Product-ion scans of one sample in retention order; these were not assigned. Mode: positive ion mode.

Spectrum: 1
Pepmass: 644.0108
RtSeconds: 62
mass: [152.9777, 266.9796, 353.9226, 409.7034, 537.9191, 582.0117, 602.0289, 603.0104, 641.0086, 644.0138]
y: [16, 13, 16, 12, 14, 13, 69, 16, 15, 100]

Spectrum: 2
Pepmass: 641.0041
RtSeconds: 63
mass: [286.0999, 314.9981, 514.4371, 517.9996, 519.9875, 540.0195, 558.9872, 602.0058, 602.0328, 603.0230]
y: [16, 14, 10, 14, 12, 14, 17, 100, 91, 14]

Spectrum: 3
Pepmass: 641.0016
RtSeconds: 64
mass: [204.8955, 333.8247, 517.9152, 524.4076, 540.0168, 564.0405, 582.0229, 602.0210, 603.0192, 641.0009]
y: [10, 8, 8, 10, 10, 8, 12, 100, 11, 56]

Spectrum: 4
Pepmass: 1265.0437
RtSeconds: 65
mass: [231.8697, 421.8628, 572.7581, 572.8898, 585.0377, 642.8968, 644.0110, 645.0156, 1102.8413, 1112.8956]
y: [14, 7, 9, 7, 10, 7, 100, 17, 6, 9]

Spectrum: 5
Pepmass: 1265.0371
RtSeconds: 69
mass: [488.8835, 533.6467, 598.4027, 644.0099, 645.0043, 646.0119, 808.7910, 913.4113, 937.2117, 1019.2073]
y: [8, 6, 10, 100, 20, 10, 6, 5, 8, 6]

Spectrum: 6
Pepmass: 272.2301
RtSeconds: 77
mass: [96.0816, 100.1104, 101.1095, 139.0864, 158.9404, 187.0494, 199.1772, 209.1662, 227.1745, 228.1761]
y: [12, 100, 10, 13, 8, 7, 7, 34, 66, 27]

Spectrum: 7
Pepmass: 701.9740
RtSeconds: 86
mass: [302.9651, 412.8576, 541.9307, 575.9434, 602.0256, 622.0243, 622.9974, 644.0159, 645.0181, 685.9815]
y: [9, 5, 6, 9, 22, 10, 7, 100, 13, 16]

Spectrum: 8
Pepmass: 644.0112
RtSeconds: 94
mass: [120.9704, 232.9237, 249.9585, 269.9422, 455.9832, 561.9360, 582.0082, 602.0201, 619.9462, 644.0074]
y: [13, 13, 16, 11, 14, 10, 15, 58, 32, 100]

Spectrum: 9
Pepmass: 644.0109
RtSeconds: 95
mass: [140.0699, 158.0143, 167.9996, 353.9618, 439.9875, 517.8090, 540.0037, 558.2559, 602.0251, 644.0076]
y: [9, 10, 10, 11, 12, 10, 18, 10, 52, 100]

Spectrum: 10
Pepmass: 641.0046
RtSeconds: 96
mass: [320.9923, 413.7242, 476.7563, 532.8315, 546.7981, 582.0292, 602.0221, 602.0928, 603.0301, 604.0194]
y: [10, 8, 8, 10, 8, 8, 100, 9, 13, 15]

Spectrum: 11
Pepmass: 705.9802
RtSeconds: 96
mass: [467.0825, 530.7494, 582.0443, 602.0203, 603.0451, 644.0115, 645.0170, 683.9961, 685.9823, 705.9740]
y: [9, 9, 8, 56, 9, 100, 13, 9, 20, 94]

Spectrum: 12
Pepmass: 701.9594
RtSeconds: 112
mass: [204.8912, 351.9735, 367.9532, 466.8932, 528.7245, 582.0306, 582.7181, 602.0106, 644.0057, 645.0197]
y: [8, 7, 6, 9, 7, 7, 6, 10, 100, 19]

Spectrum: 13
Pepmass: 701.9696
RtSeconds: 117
mass: [209.1189, 310.9874, 372.9460, 554.7751, 602.0251, 644.0074, 649.1487, 677.9939, 680.0013, 685.9645]
y: [10, 8, 8, 12, 9, 100, 11, 9, 10, 14]

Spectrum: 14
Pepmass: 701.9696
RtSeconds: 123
mass: [382.8480, 462.8494, 463.1516, 585.7328, 602.0295, 604.0224, 644.0067, 645.0106, 657.9882, 686.2869]
y: [11, 13, 17, 16, 30, 14, 100, 22, 33, 16]

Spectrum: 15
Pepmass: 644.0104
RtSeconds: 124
mass: [240.8855, 365.2180, 429.2900, 519.9495, 582.0324, 583.0275, 602.0244, 622.0417, 637.9757, 644.0110]
y: [11, 12, 11, 10, 14, 10, 82, 11, 14, 100]

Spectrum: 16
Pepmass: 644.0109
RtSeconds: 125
mass: [127.9953, 210.9085, 320.9967, 353.9574, 518.0066, 545.9817, 602.0226, 603.0247, 639.9708, 644.0150]
y: [14, 11, 11, 11, 11, 9, 91, 39, 11, 100]

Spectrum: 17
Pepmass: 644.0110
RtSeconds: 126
mass: [393.9735, 410.8930, 437.7138, 444.7801, 540.0017, 561.9997, 563.0357, 602.0188, 639.9796, 644.0128]
y: [19, 11, 11, 10, 12, 19, 10, 100, 12, 96]

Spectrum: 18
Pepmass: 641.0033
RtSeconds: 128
mass: [264.9722, 300.9921, 415.9792, 458.0132, 518.0033, 540.0009, 582.0098, 583.0071, 602.0237, 603.0150]
y: [21, 14, 15, 15, 21, 24, 22, 18, 100, 19]

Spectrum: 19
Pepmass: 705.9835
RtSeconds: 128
mass: [331.9818, 554.6684, 562.0207, 582.0294, 602.0196, 644.0139, 645.0121, 686.0099, 686.9792, 705.9836]
y: [12, 10, 10, 12, 56, 100, 13, 9, 12, 69]

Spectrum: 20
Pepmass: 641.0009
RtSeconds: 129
mass: [252.0769, 311.8730, 324.8861, 392.0215, 399.0821, 478.7692, 540.0189, 602.0223, 603.0381, 641.0054]
y: [15, 8, 11, 8, 8, 8, 30, 100, 23, 13]

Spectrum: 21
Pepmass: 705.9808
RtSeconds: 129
mass: [247.0098, 435.9750, 501.9953, 530.7471, 602.0197, 622.0160, 637.9747, 644.0051, 646.0121, 705.9821]
y: [9, 9, 6, 7, 46, 12, 8, 66, 7, 100]

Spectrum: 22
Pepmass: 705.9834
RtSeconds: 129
mass: [438.8983, 548.7473, 582.0123, 602.0241, 622.0395, 644.0190, 645.0106, 666.9529, 685.9769, 705.9823]
y: [11, 11, 16, 27, 23, 100, 19, 13, 18, 77]

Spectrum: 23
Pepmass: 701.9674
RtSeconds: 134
mass: [395.8678, 509.1147, 525.9859, 567.1348, 602.0423, 615.1258, 622.0122, 644.0060, 661.5035, 680.0135]
y: [9, 8, 7, 10, 11, 9, 6, 100, 9, 8]

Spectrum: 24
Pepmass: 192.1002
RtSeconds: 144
mass: [106.0632, 107.0723, 108.0783, 123.0583, 134.0578, 135.0424, 149.0809, 150.0903, 174.0941, 192.0991]
y: [7, 9, 17, 4, 12, 3, 11, 27, 5, 100]

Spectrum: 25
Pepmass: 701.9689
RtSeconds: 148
mass: [155.0092, 583.0236, 589.7929, 602.0150, 602.0735, 623.0228, 644.0140, 644.7678]
y: [8, 10, 6, 18, 13, 10, 100, 4]

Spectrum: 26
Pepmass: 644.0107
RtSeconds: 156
mass: [337.0019, 365.0451, 450.9211, 518.0157, 519.0197, 542.0078, 602.0243, 639.9655, 641.0063, 644.0112]
y: [14, 12, 11, 21, 11, 12, 100, 24, 11, 70]

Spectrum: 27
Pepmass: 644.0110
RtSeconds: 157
mass: [320.9893, 363.9406, 393.9673, 455.9848, 471.1753, 582.0234, 602.0216, 603.0267, 619.9764, 644.0125]
y: [12, 12, 14, 19, 14, 34, 100, 22, 19, 99]

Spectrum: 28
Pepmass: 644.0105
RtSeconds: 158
mass: [100.9689, 319.9384, 393.9624, 477.9897, 518.0002, 602.0248, 603.0211, 619.9589, 637.9607, 644.0103]
y: [10, 9, 11, 10, 8, 74, 16, 8, 9, 100]

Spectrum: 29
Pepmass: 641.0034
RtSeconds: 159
mass: [320.9914, 330.9859, 464.8542, 518.0173, 540.0003, 541.0552, 582.0098, 602.0195, 603.0249, 641.0081]
y: [6, 6, 6, 8, 10, 6, 6, 100, 12, 16]

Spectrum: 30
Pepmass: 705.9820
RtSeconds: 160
mass: [457.9808, 475.9997, 582.0175, 599.0472, 602.0215, 644.0181, 645.0217, 647.0143, 685.9642, 705.9844]
y: [14, 13, 28, 16, 29, 60, 28, 12, 31, 100]

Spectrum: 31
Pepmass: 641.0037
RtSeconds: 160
mass: [330.9942, 336.9423, 405.0969, 455.9815, 464.8387, 476.7808, 561.9987, 582.0107, 602.0200, 603.0269]
y: [9, 6, 5, 6, 6, 6, 9, 8, 100, 18]

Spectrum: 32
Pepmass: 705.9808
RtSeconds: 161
mass: [140.0012, 491.7802, 535.9493, 591.9012, 602.0263, 622.0185, 644.0074, 665.9503, 693.9548, 705.9904]
y: [20, 17, 16, 21, 41, 19, 100, 30, 21, 36]

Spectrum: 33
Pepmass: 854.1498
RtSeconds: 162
mass: [359.9086, 486.8337, 620.5892, 622.5150, 643.9564, 644.0089, 645.0013, 682.0930, 695.9719, 700.5131]
y: [19, 15, 14, 17, 13, 100, 12, 13, 14, 12]

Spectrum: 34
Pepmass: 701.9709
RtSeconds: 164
mass: [301.1978, 398.9440, 432.9464, 567.8066, 602.0141, 602.0554, 644.0128, 644.9905, 645.0504, 697.6581]
y: [12, 11, 11, 10, 12, 11, 100, 11, 15, 10]

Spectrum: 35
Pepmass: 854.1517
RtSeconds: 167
mass: [233.1272, 368.0062, 458.9832, 580.7698, 639.7335, 644.0098, 645.0239, 679.8370, 696.9738, 705.9735]
y: [12, 14, 20, 17, 15, 100, 25, 12, 14, 14]

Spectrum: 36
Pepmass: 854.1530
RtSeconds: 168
mass: [195.0616, 214.9231, 236.0530, 553.9695, 554.0641, 593.9933, 622.0479, 641.9612, 644.0088, 645.0187]
y: [14, 22, 14, 14, 15, 14, 16, 15, 100, 23]

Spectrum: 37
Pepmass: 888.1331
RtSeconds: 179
mass: [267.1089, 268.1132, 280.0952, 384.9470, 608.5909, 644.0159, 645.0479, 705.9883, 716.0087, 827.9810]
y: [100, 19, 13, 10, 9, 49, 8, 16, 10, 10]

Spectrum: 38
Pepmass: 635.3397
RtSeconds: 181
mass: [182.0975, 196.1178, 199.1035, 211.1367, 217.1147, 314.1706, 315.1707, 420.2322, 444.1624, 558.6743]
y: [16, 10, 11, 10, 49, 100, 12, 10, 13, 11]

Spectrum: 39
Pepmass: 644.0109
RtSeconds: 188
mass: [168.9726, 330.0051, 540.0058, 582.0359, 602.0268, 603.0246, 637.9766, 639.9759, 640.9965, 644.0130]
y: [7, 7, 8, 14, 100, 7, 7, 9, 7, 69]

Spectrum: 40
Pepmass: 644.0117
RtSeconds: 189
mass: [307.8048, 393.9658, 538.0097, 562.0070, 602.0231, 603.0247, 637.9781, 640.9966, 641.9677, 644.0167]
y: [12, 19, 15, 11, 100, 33, 12, 15, 13, 44]

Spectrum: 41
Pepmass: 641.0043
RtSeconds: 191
mass: [435.3163, 477.9952, 485.0495, 508.8930, 518.0093, 540.0128, 582.0145, 602.0250, 602.9753, 603.0224]
y: [4, 4, 5, 4, 7, 8, 9, 100, 4, 14]

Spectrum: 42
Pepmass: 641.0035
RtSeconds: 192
mass: [179.9094, 289.9896, 303.2038, 522.5781, 582.0261, 602.0256, 602.1754, 603.0197, 637.4925, 641.0020]
y: [5, 5, 7, 6, 16, 100, 5, 20, 5, 29]

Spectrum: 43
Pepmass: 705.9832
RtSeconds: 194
mass: [483.9067, 489.9507, 582.0088, 602.0249, 644.0093, 645.0051, 645.0289, 685.9534, 685.9879, 705.9895]
y: [16, 14, 20, 44, 100, 17, 16, 15, 23, 36]

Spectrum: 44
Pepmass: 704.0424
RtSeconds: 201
mass: [128.9819, 361.1302, 374.9288, 602.0294, 622.0365, 644.0106, 645.0110, 657.9841, 660.1514, 701.3904]
y: [6, 8, 8, 25, 7, 100, 8, 10, 8, 20]

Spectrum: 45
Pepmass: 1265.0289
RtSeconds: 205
mass: [429.0957, 474.7879, 644.0093, 644.9405, 645.0085, 830.6838, 831.7949, 888.8398, 1037.6906, 1090.1353]
y: [9, 6, 100, 8, 38, 6, 7, 7, 8, 11]

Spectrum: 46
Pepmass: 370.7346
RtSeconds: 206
mass: [120.9752, 133.0837, 157.0017, 177.1050, 258.9711, 290.9842, 310.9997, 320.9895, 323.2262, 330.0036]
y: [83, 58, 50, 48, 47, 100, 56, 52, 46, 53]

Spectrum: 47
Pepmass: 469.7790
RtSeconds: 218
mass: [104.0139, 131.0684, 133.0891, 169.0569, 177.1101, 199.0912, 218.0947, 221.1319, 354.1984, 391.2004]
y: [46, 52, 100, 43, 72, 54, 78, 51, 47, 44]

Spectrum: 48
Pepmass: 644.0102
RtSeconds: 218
mass: [191.0479, 260.0773, 518.0151, 540.0237, 602.0190, 603.0306, 604.0131, 637.9611, 639.9606, 644.0069]
y: [15, 14, 17, 20, 100, 19, 24, 14, 25, 78]

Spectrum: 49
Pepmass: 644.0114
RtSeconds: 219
mass: [319.9770, 352.9257, 517.9932, 539.9984, 582.0064, 602.0163, 619.9619, 637.9716, 639.9771, 644.0057]
y: [11, 11, 11, 20, 19, 100, 11, 11, 11, 80]

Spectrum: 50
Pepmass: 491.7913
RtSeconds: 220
mass: [133.0821, 146.0879, 175.0937, 177.1103, 213.1040, 243.1494, 309.1934, 347.1660, 394.1935, 435.2192]
y: [88, 20, 23, 100, 22, 24, 33, 38, 28, 20]

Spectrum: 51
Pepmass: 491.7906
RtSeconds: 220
mass: [133.0823, 135.0919, 144.0736, 176.9699, 177.1095, 217.0940, 221.1322, 428.2539, 469.7471, 489.2551]
y: [100, 48, 60, 38, 60, 45, 57, 46, 41, 38]

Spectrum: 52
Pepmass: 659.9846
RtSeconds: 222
mass: [412.4119, 434.4990, 518.0139, 538.0269, 540.9771, 559.0302, 602.0181, 603.0324, 606.6943, 622.0007]
y: [19, 17, 19, 29, 20, 16, 100, 30, 17, 16]

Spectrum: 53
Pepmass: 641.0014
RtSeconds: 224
mass: [167.0641, 532.8716, 538.0048, 538.1188, 602.0200, 602.0991, 603.0270, 604.0219, 622.0104, 641.0013]
y: [8, 7, 7, 8, 100, 9, 16, 12, 9, 18]

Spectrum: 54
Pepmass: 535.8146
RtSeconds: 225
mass: [133.0826, 141.0998, 176.0350, 177.1116, 216.8366, 275.1425, 358.9918, 397.9742, 411.1073, 523.2679]
y: [53, 22, 22, 100, 26, 20, 20, 33, 23, 45]

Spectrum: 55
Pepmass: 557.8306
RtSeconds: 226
mass: [133.0848, 144.0527, 144.0725, 146.1055, 177.1125, 221.1391, 254.1481, 417.4575, 492.9447, 551.2999]
y: [100, 27, 25, 35, 75, 48, 27, 24, 28, 26]

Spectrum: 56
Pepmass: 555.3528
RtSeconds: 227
mass: [124.0800, 131.0868, 133.0798, 168.8593, 175.0995, 177.1106, 221.1391, 276.1558, 391.1837, 435.9882]
y: [17, 16, 47, 15, 16, 100, 58, 16, 16, 16]

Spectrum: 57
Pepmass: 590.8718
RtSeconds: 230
mass: [107.0709, 133.0829, 175.0983, 177.1085, 221.1364, 265.1583, 279.1349, 415.2713, 548.1915, 589.3392]
y: [14, 100, 14, 66, 49, 15, 29, 12, 14, 17]

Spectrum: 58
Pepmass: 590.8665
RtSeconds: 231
mass: [124.0788, 133.0826, 146.0879, 156.1087, 177.1099, 199.1001, 222.1405, 300.8900, 492.8947, 518.0862]
y: [19, 100, 15, 14, 43, 11, 10, 10, 10, 10]

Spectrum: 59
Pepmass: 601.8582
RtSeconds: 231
mass: [133.0831, 136.0899, 147.1031, 152.1008, 167.0944, 177.1132, 188.1079, 391.0425, 515.1932, 557.9999]
y: [100, 16, 20, 20, 22, 37, 26, 18, 18, 22]

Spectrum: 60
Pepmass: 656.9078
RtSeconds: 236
mass: [133.0848, 134.0939, 175.0958, 177.1106, 179.1242, 188.1009, 245.1376, 293.9890, 547.8606, 623.0014]
y: [100, 16, 24, 49, 14, 17, 14, 21, 16, 17]

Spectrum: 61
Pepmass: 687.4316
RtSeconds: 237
mass: [133.0842, 155.0952, 166.0906, 177.1090, 244.9804, 418.1222, 520.0112, 602.0242, 644.0234, 679.4177]
y: [100, 27, 20, 19, 21, 19, 31, 19, 26, 23]

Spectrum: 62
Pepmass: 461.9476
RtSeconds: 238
mass: [133.0847, 175.0947, 178.8967, 212.8515, 225.1578, 233.9102, 276.1526, 318.9375, 360.9633, 412.3387]
y: [100, 16, 13, 11, 11, 11, 12, 10, 10, 13]

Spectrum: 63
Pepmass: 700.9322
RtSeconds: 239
mass: [113.0621, 131.0661, 133.0834, 146.0894, 175.0325, 177.1090, 221.1373, 263.1486, 309.1848, 644.0103]
y: [9, 8, 33, 10, 9, 7, 7, 8, 7, 100]

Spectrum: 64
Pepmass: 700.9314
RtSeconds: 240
mass: [133.0814, 188.0294, 221.1379, 309.1857, 525.2888, 529.3123, 602.0183, 644.0120, 645.0247, 655.3488]
y: [9, 12, 18, 9, 8, 11, 9, 100, 13, 9]

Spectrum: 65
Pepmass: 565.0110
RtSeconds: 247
mass: [113.0581, 115.0701, 117.0859, 133.0842, 134.0849, 144.0775, 155.1002, 177.1123, 275.0283, 502.0633]
y: [20, 27, 18, 100, 18, 21, 33, 46, 17, 19]

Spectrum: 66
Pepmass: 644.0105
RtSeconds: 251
mass: [113.0555, 133.0852, 393.2193, 540.0187, 582.0102, 602.0264, 603.0373, 604.9271, 639.9684, 644.0099]
y: [15, 30, 14, 13, 15, 100, 34, 16, 22, 58]

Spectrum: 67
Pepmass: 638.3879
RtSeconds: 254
mass: [117.0820, 133.0873, 196.0874, 471.7489, 518.0050, 563.2460, 570.1213, 582.0194, 602.0195, 603.0293]
y: [11, 18, 15, 12, 12, 17, 12, 15, 100, 26]

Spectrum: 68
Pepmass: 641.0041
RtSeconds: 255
mass: [155.0784, 166.0185, 177.1128, 221.1394, 414.8566, 436.1621, 540.0012, 602.0242, 602.1454, 603.0336]
y: [11, 11, 12, 12, 10, 10, 11, 100, 11, 30]

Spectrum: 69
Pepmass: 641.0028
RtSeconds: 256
mass: [102.0659, 124.0779, 305.9520, 437.2408, 582.0202, 601.9323, 602.0223, 602.0869, 602.2964, 641.0049]
y: [23, 14, 12, 12, 12, 13, 100, 14, 13, 25]

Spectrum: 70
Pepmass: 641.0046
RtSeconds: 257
mass: [309.9812, 342.8218, 383.0711, 534.9461, 544.8022, 582.0136, 602.0206, 602.4328, 603.0134, 604.0248]
y: [9, 7, 8, 6, 7, 13, 100, 7, 7, 10]

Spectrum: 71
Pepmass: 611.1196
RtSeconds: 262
mass: [102.0638, 117.0904, 129.0462, 133.0850, 146.0924, 177.1116, 178.1137, 188.1050, 434.4290, 481.2604]
y: [16, 20, 14, 100, 14, 37, 14, 22, 14, 14]

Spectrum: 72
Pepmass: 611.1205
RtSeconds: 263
mass: [102.0657, 116.0825, 124.0772, 133.0839, 134.0929, 155.0983, 177.1100, 213.0075, 221.1349, 590.7236]
y: [37, 16, 17, 100, 16, 26, 44, 19, 25, 21]

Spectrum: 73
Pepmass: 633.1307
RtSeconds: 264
mass: [102.0646, 115.0722, 124.0792, 131.0684, 133.0838, 134.0899, 166.0873, 177.1091, 214.0525, 239.1505]
y: [66, 20, 35, 19, 100, 29, 33, 52, 21, 23]

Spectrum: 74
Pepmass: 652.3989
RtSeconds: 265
mass: [124.0832, 133.0836, 133.1159, 144.0747, 146.0880, 177.1107, 258.9241, 283.1735, 441.2819, 602.0258]
y: [11, 100, 9, 10, 20, 64, 9, 10, 10, 9]

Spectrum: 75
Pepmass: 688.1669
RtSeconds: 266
mass: [124.0808, 133.0839, 134.0881, 146.0903, 155.0925, 175.0937, 177.1109, 221.1368, 283.1733, 602.0496]
y: [10, 100, 10, 15, 11, 12, 43, 15, 17, 9]

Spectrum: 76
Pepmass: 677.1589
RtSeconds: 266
mass: [102.0646, 133.0844, 155.0987, 170.0258, 175.0950, 177.1108, 199.1077, 266.1697, 561.7249, 659.5596]
y: [17, 100, 12, 15, 11, 34, 10, 11, 10, 10]

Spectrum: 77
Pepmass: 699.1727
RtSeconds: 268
mass: [102.0672, 124.0806, 133.0846, 146.0956, 155.0955, 177.1082, 188.1150, 210.1084, 221.1345, 265.1625]
y: [24, 30, 100, 19, 27, 33, 19, 25, 39, 35]

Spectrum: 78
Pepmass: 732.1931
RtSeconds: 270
mass: [102.0667, 133.0539, 133.0843, 146.0922, 177.1092, 199.1251, 221.1336, 236.0750, 265.1599, 705.9756]
y: [21, 19, 100, 28, 86, 19, 21, 19, 22, 21]

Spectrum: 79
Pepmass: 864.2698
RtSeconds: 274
mass: [102.0676, 113.0625, 131.0660, 133.0835, 168.1037, 175.0996, 177.1106, 219.1195, 221.1377, 265.1625]
y: [9, 14, 10, 100, 14, 9, 61, 10, 18, 10]

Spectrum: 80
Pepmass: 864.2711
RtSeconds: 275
mass: [117.0910, 133.0813, 168.1141, 177.1073, 201.1057, 221.1292, 265.1653, 309.1632, 450.9252, 540.7182]
y: [16, 100, 20, 39, 17, 17, 25, 17, 16, 16]

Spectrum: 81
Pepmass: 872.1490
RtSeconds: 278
mass: [251.1246, 292.0804, 318.1789, 329.0895, 417.4651, 489.5568, 490.9232, 552.1588, 644.0077, 789.8332]
y: [100, 9, 10, 10, 12, 10, 10, 9, 29, 11]

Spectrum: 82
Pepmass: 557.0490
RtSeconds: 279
mass: [102.0658, 117.0865, 133.0836, 160.8775, 177.1082, 178.1238, 188.0974, 196.0814, 234.1501, 482.2641]
y: [62, 25, 100, 24, 53, 35, 21, 26, 25, 24]

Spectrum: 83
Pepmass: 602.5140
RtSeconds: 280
mass: [102.0644, 133.0853, 141.1012, 146.0911, 152.0573, 174.0659, 177.1125, 243.9165, 278.0966, 495.0318]
y: [23, 100, 14, 30, 21, 15, 69, 13, 18, 15]

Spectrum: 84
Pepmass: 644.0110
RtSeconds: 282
mass: [177.1106, 188.0995, 329.6854, 455.9938, 534.9589, 583.0037, 599.9957, 602.0204, 611.3591, 644.0054]
y: [20, 17, 20, 17, 16, 18, 17, 95, 17, 100]

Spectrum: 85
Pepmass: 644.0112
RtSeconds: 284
mass: [126.0141, 146.0880, 178.9069, 284.1524, 449.2253, 577.9594, 599.9777, 602.0226, 603.0358, 644.0101]
y: [14, 15, 17, 16, 13, 15, 14, 100, 35, 76]

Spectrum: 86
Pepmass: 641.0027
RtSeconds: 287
mass: [121.0605, 133.0849, 155.0665, 210.1163, 317.9942, 579.2271, 585.0350, 602.0224, 603.0396, 631.0279]
y: [9, 15, 9, 12, 9, 9, 13, 100, 22, 11]

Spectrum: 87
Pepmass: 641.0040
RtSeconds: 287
mass: [230.9454, 352.0207, 494.9107, 518.0083, 520.9662, 540.0032, 598.3633, 602.0259, 602.1384, 641.0077]
y: [12, 10, 12, 15, 10, 13, 11, 100, 11, 40]

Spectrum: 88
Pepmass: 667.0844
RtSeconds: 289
mass: [475.9951, 477.9883, 540.0061, 622.0272, 623.0291]
y: [3, 2, 12, 100, 13]

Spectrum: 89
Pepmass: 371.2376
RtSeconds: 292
mass: [120.9741, 133.0851, 135.1137, 233.1061, 258.9765, 262.9745, 270.9664, 288.9828, 320.9793, 371.2377]
y: [31, 32, 27, 29, 39, 32, 31, 38, 36, 100]

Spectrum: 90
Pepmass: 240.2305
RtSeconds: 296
mass: [95.0829, 96.0432, 109.0973, 149.0841, 178.1250, 179.9862, 183.1709, 198.1828, 222.0044, 240.2298]
y: [5, 6, 12, 4, 5, 2, 10, 4, 2, 100]

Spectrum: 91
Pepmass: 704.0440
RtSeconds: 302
mass: [228.9412, 264.0728, 300.1767, 306.8677, 575.9822, 579.0353, 602.0250, 621.9890, 644.0101, 645.0334]
y: [11, 16, 11, 11, 11, 20, 15, 13, 100, 16]

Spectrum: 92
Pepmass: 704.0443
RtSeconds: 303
mass: [117.9902, 288.9217, 367.9882, 453.0035, 553.9630, 582.0457, 600.6484, 602.0463, 644.0054, 677.9939]
y: [11, 11, 10, 10, 9, 12, 10, 12, 100, 9]

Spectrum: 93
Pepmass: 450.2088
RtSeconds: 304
mass: [105.0670, 161.1230, 271.1363, 287.1146, 330.1703, 331.1744, 353.1052, 390.1709, 391.1897, 450.2106]
y: [33, 20, 21, 19, 25, 27, 20, 18, 20, 100]

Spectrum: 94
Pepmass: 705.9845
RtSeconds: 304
mass: [119.0496, 382.8591, 429.0996, 505.9474, 538.8006, 601.0520, 602.0328, 644.0090, 677.9807, 705.9792]
y: [20, 11, 11, 10, 10, 11, 24, 100, 12, 39]

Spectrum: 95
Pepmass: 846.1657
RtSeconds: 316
mass: [225.1456, 226.1345, 504.1635, 539.0803, 611.0704, 622.0132, 643.9384, 644.0068, 644.9705, 766.9565]
y: [22, 8, 6, 7, 8, 7, 13, 100, 9, 7]

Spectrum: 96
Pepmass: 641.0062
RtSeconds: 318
mass: [193.0745, 246.0119, 300.1718, 478.0040, 510.9909, 518.0059, 539.9918, 602.0229, 603.0411, 641.0132]
y: [15, 15, 15, 15, 15, 24, 24, 100, 19, 36]

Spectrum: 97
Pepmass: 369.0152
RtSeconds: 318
mass: [137.0642, 148.1206, 199.9648, 235.0638, 256.0097, 260.2029, 261.0370, 298.9767, 299.0660, 301.1590]
y: [56, 80, 100, 56, 65, 63, 57, 69, 65, 56]

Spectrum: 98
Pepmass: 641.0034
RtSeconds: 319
mass: [162.0720, 195.9012, 208.8908, 397.1955, 401.0542, 455.9778, 493.0033, 540.0315, 547.0024, 602.0244]
y: [19, 24, 22, 18, 19, 18, 24, 22, 22, 100]

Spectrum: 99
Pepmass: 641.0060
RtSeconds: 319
mass: [115.9571, 169.9637, 312.0324, 314.1503, 382.9145, 387.2072, 406.1603, 409.1792, 582.0216, 602.0245]
y: [18, 26, 23, 21, 18, 22, 16, 23, 16, 100]

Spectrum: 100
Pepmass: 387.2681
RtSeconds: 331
mass: [136.9193, 154.9274, 172.9363, 190.9542, 237.0112, 289.9872, 305.1064, 323.1144, 332.2122, 387.2714]
y: [10, 15, 8, 7, 7, 9, 11, 6, 7, 100]

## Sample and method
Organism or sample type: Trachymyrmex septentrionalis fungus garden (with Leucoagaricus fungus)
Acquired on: maXis
Latitude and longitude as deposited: 34.39 N, 79.00 W
Setting: North Carolina (colony collection site)
Method: UPLC C18 reversed phase, maXis Q-TOF, ESI positive
Health: healthy
Material: fungus garden
Extract: dichloromethane-methanol 2:1
Dataset: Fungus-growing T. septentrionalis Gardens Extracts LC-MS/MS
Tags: Trachymyrmex septentrionalis
